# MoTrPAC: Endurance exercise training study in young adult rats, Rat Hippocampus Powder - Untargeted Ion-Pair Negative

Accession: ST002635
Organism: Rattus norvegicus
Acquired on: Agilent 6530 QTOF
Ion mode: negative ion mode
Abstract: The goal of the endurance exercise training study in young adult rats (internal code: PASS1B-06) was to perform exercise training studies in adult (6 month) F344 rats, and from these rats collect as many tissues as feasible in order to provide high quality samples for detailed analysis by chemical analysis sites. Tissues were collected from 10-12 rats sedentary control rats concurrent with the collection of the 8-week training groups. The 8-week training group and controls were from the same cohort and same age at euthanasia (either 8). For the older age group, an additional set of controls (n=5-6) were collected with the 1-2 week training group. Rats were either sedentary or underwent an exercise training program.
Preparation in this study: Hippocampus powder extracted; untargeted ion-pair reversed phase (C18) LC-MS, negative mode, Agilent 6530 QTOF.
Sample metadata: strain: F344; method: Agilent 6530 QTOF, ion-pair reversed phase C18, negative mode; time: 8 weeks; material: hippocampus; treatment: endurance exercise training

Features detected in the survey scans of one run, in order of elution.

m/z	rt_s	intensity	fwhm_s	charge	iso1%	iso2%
1194.994	406	2.0e3	7	-	-	-
672.941	406	1.6e3	8	-	-	-
666.058	406	1.4e3	7	-	-	-
664.994	406	1.3e3	8	-	-	-
1142.940	406	1.2e3	8	-	-	-
754.953	406	1.2e3	8	-	-	-
962.956	406	1.1e3	10	-	-	-
341.005	406	1.0e3	10	-	-	-
1038.949	407	2.4e3	9	1	31	-
386.984	407	2.3e3	6	-	-	-
946.991	407	2.2e3	9	-	-	-
940.973	407	2.2e3	8	1	43	-
1044.965	407	2.0e3	9	-	-	-
768.961	407	1.6e3	8	-	-	-
948.950	407	1.6e3	8	-	-	-
1134.973	407	1.5e3	7	-	-	-
872.952	407	1.4e3	5	-	-	-
1060.933	407	1.3e3	9	-	-	-
678.957	407	1.3e3	10	-	-	-
172.010	407	1.1e3	7	-	-	-
1140.989	407	1.0e3	6	-	-	-
792.043	409	3.8e3	5	-	-	-
389.097	409	3.4e3	4	-	-	-
770.061	409	2.6e3	5	-	-	-
588.089	409	2.4e3	4	-	-	-
1054.061	409	1.9e3	3	-	-	-
1076.039	409	1.8e3	3	-	-	-
983.001	409	1.3e3	20	-	-	-
1017.119	410	4.3e3	3	1	35	-
1173.163	410	3.9e3	4	1	108	-
1023.133	410	3.3e3	3	1	56	-
1099.128	410	3.2e3	3	-	-	-
760.101	410	3.1e3	4	-	-	-
1039.100	410	2.6e3	5	-	-	-
921.099	410	2.2e3	8	-	-	-
863.074	410	2.2e3	5	-	-	-
851.117	410	1.8e3	4	-	-	-
756.103	410	1.5e3	15	-	-	-
324.088	410	1.2e3	9	-	-	-
905.132	411	4.3e3	8	1	34	-
1158.201	411	4.0e3	4	-	-	-
1130.201	411	3.5e3	8	1	52	-
841.093	411	3.4e3	8	1	41	55
1170.160	411	3.3e3	8	-	-	-
986.188	411	3.3e3	8	1	62	-
895.171	411	2.4e3	8	-	-	-
1182.271	411	2.3e3	4	2	85	-
1190.252	411	1.9e3	9	-	-	-
325.991	411	1.8e3	4	-	-	-
691.062	411	1.7e3	6	-	-	-
1148.180	411	1.5e3	4	1	67	79
1192.137	411	1.5e3	5	-	-	-
1084.163	411	1.5e3	6	-	-	-
580.122	411	1.5e3	5	-	-	-
679.106	411	1.2e3	16	-	-	-
1170.782	412	4.2e3	6	1	86	-
749.087	412	3.3e3	12	1	34	-
128.036	412	2.7e3	6	-	-	-
1172.280	412	2.5e3	6	-	-	-
1172.158	412	2.4e3	7	-	-	-
1092.256	412	2.2e3	4	2	66	-
1133.757	412	2.1e3	8	1	103	-
920.245	412	2.0e3	6	-	-	-
666.074	412	1.9e3	11	1	66	-
1160.192	412	1.9e3	10	-	-	-
1163.733	412	1.6e3	7	-	-	-
508.100	412	1.5e3	15	-	-	-
534.011	412	1.5e3	5	-	-	-
739.039	412	1.4e3	10	-	-	-
1179.265	412	1.3e3	7	2	106	-
1103.248	412	1.3e3	4	2	120	-
1067.219	412	9.3e2	5	-	-	-
498.103	413	3.5e3	7	-	-	-
1073.784	413	3.4e3	6	2	104	-
406.002	413	3.2e3	13	1	38	-
254.079	413	2.5e3	10	-	-	-
1084.774	413	2.4e3	6	2	100	-
1037.199	413	2.4e3	11	-	-	-
143.047	413	2.3e3	11	-	-	-
1056.171	413	1.5e3	12	-	-	-
1124.273	413	1.4e3	5	2	96	-
1059.175	413	1.4e3	13	-	-	-
1135.260	413	1.3e3	7	-	-	-
609.134	413	1.0e3	9	-	-	-
1040.201	414	2.8e3	9	1	39	28
1122.771	414	2.6e3	5	1	86	52
1000.143	414	2.6e3	14	-	-	-
288.066	414	2.0e3	7	-	-	-
160.008	414	1.5e3	6	-	-	-
1151.762	414	1.5e3	5	-	-	-
1096.122	414	1.5e3	15	-	-	-
1190.756	414	1.3e3	9	-	-	-
1018.223	414	1.2e3	5	-	-	-
210.088	414	1.0e3	6	-	-	-
767.059	414	9.5e2	10	-	-	-
476.075	415	4.2e3	12	-	-	-
747.133	415	4.1e3	9	1	45	-
191.020	415	3.1e3	8	-	-	-
1152.749	415	2.0e3	7	-	-	-
1140.768	415	1.5e3	7	-	-	-
1129.778	415	1.4e3	4	-	-	-
621.148	415	1.2e3	8	-	-	-
325.992	415	1.2e3	10	-	-	-
1100.159	415	9.9e2	8	-	-	-
1140.216	415	9.6e2	8	-	-	-
957.094	416	2.7e3	9	-	-	-
861.075	416	1.7e3	9	-	-	-
803.052	416	1.7e3	7	-	-	-
628.030	416	1.6e3	8	-	-	-
1054.215	416	1.6e3	8	-	-	-
1190.161	416	1.5e3	5	-	-	-
273.092	416	1.5e3	9	-	-	-
674.099	416	1.5e3	8	-	-	-
805.139	416	1.4e3	9	-	-	-
361.997	416	1.3e3	13	-	-	-
1038.198	416	1.2e3	10	1	71	-
1110.133	416	1.2e3	7	-	-	-
1036.719	416	1.1e3	4	-	-	-
1163.246	416	9.8e2	7	-	-	-
441.054	417	2.6e3	11	-	-	-
1070.179	417	2.6e3	8	1	42	-
1092.163	417	2.5e3	9	1	46	-
629.115	417	2.5e3	9	-	-	-
936.197	417	2.3e3	8	-	-	-
300.049	417	2.1e3	20	-	-	-
875.091	417	1.9e3	12	-	-	-
1188.193	417	1.7e3	8	-	-	-
935.111	417	1.7e3	8	-	-	-
473.989	417	1.6e3	8	-	-	-
1009.064	417	1.1e3	7	-	-	-
731.112	417	9.2e2	13	-	-	-
446.097	418	3.5e3	10	-	-	-
755.100	418	3.5e3	15	-	-	-
1098.177	418	2.9e3	10	1	50	-
1015.087	418	2.9e3	8	-	-	-
746.038	418	2.6e3	9	-	-	-
448.111	418	2.2e3	7	-	-	-
680.000	418	2.1e3	9	-	-	-
475.984	418	1.6e3	11	-	-	-
634.047	418	1.6e3	13	-	-	-
1040.038	418	1.5e3	48	-	-	-
1132.123	418	1.5e3	8	-	-	-
1135.117	418	1.3e3	6	1	97	-
732.022	418	1.2e3	12	-	-	-
665.981	418	1.1e3	9	-	-	-
366.024	418	9.9e2	5	-	-	-
617.181	418	9.6e2	7	-	-	-
585.980	418	9.5e2	6	-	-	-
1168.157	418	9.4e2	8	-	-	-
568.008	419	4.3e3	9	1	25	-
897.073	419	3.6e3	8	1	42	32
552.043	419	3.6e3	10	1	26	-
612.063	419	3.5e3	9	-	-	-
589.990	419	2.3e3	10	-	-	-
999.144	419	2.2e3	14	-	-	-
667.130	419	1.6e3	11	-	-	-
1114.149	419	1.5e3	11	-	-	-
360.087	419	1.2e3	5	-	-	-
791.986	419	1.2e3	4	-	-	-
498.056	419	1.1e3	13	-	-	-
1069.084	419	1.1e3	8	-	-	-
943.077	419	1.1e3	8	-	-	-
607.964	419	1.0e3	11	-	-	-
1053.124	419	9.7e2	8	-	-	-
478.000	419	9.5e2	12	-	-	-
730.109	420	2.9e3	14	-	-	-
883.078	420	2.2e3	5	-	-	-
708.006	420	2.2e3	11	-	-	-
813.973	420	2.2e3	7	-	-	-
1001.068	420	2.1e3	9	-	-	-
753.179	420	2.1e3	10	-	-	-
672.000	420	2.0e3	9	-	-	-
919.057	420	1.8e3	8	-	-	-
979.084	420	1.8e3	8	-	-	-
963.112	420	1.8e3	10	-	-	-
1075.104	420	1.7e3	6	-	-	-
244.960	420	1.6e3	11	-	-	-
937.030	420	1.5e3	8	-	-	-
442.049	420	1.5e3	9	-	-	-
356.952	420	1.4e3	8	-	-	-
378.935	420	1.3e3	12	-	-	-
957.970	420	1.2e3	20	-	-	-
1061.087	420	1.1e3	10	-	-	-
553.992	420	1.1e3	12	-	-	-
965.064	420	1.1e3	5	-	-	-
997.044	420	9.9e2	5	1	95	-
1021.113	420	9.7e2	7	-	-	-
1127.084	420	9.4e2	9	-	-	-
686.019	421	4.2e3	10	1	25	-
865.160	421	4.0e3	6	1	33	-
903.091	421	3.4e3	9	1	43	-
456.018	421	3.4e3	10	-	-	-
110.986	421	2.8e3	15	-	-	-
785.083	421	2.5e3	10	-	-	-
819.994	421	2.4e3	9	-	-	-
771.112	421	2.3e3	9	-	-	-
96.970	421	2.2e3	14	-	-	-
1031.046	421	2.1e3	8	-	-	-
701.982	421	2.0e3	7	-	-	-
1037.069	421	1.8e3	6	-	-	-
